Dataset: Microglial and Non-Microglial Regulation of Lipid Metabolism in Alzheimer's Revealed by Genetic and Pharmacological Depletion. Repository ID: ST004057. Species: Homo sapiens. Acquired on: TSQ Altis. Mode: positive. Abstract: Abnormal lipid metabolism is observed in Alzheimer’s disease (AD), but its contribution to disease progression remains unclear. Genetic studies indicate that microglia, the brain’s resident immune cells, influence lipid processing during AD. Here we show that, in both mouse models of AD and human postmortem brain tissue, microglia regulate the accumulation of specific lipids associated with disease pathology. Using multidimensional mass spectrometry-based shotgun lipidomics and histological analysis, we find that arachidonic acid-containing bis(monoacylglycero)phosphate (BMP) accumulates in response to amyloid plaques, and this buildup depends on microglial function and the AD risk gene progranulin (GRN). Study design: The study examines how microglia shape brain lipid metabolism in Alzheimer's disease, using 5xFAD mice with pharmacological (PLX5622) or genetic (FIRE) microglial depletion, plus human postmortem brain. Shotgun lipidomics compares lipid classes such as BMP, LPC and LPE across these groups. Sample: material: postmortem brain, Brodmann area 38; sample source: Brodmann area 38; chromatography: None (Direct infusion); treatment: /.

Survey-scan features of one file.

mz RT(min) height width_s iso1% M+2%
502.2 0.92 6.6e5 4 - -
413.2 0.92 3.4e5 3 - -
291.1 0.92 3.3e5 3 - -
281.0 0.94 1.9e6 2 - -
421.2 0.94 1.1e6 3 17 28
330.1 0.94 8.6e5 3 28 -
546.3 0.94 7.0e5 3 - -
420.3 0.94 6.6e5 3 - -
329.2 0.94 6.0e5 3 - -
476.3 0.94 5.5e5 4 32 -
598.3 0.94 4.9e5 3 - -
528.3 0.94 4.0e5 5 - -
234.1 0.94 3.4e5 3 - -
471.4 0.95 8.9e5 3 - -
545.4 0.95 7.9e5 3 - -
472.3 0.95 6.0e5 3 - -
340.2 0.95 5.8e5 3 - -
544.3 0.95 4.1e5 3 - -
415.2 0.95 3.8e5 3 - -
588.3 0.95 3.4e5 4 - -
473.2 0.95 3.3e5 4 - -
434.3 0.96 1.2e6 3 - -
335.1 0.96 1.1e6 2 12 -
267.1 0.96 9.4e5 5 - -
334.2 0.96 7.7e5 3 - -
268.1 0.96 7.5e5 5 - -
435.2 0.96 6.3e5 3 - -
241.0 0.96 6.1e5 3 - -
594.4 0.96 5.9e5 3 - -
341.2 0.96 5.5e5 3 - -
537.3 0.96 4.6e5 3 - -
441.2 0.96 3.7e5 3 - -
266.1 0.96 3.4e5 4 - -
353.1 0.98 1.2e6 4 - -
209.0 0.98 8.3e5 3 - -
269.1 0.98 7.7e5 4 - -
381.3 0.98 7.4e5 3 - -
479.3 0.98 7.0e5 3 - -
426.3 0.98 5.7e5 3 - -
480.2 0.98 4.4e5 3 - -
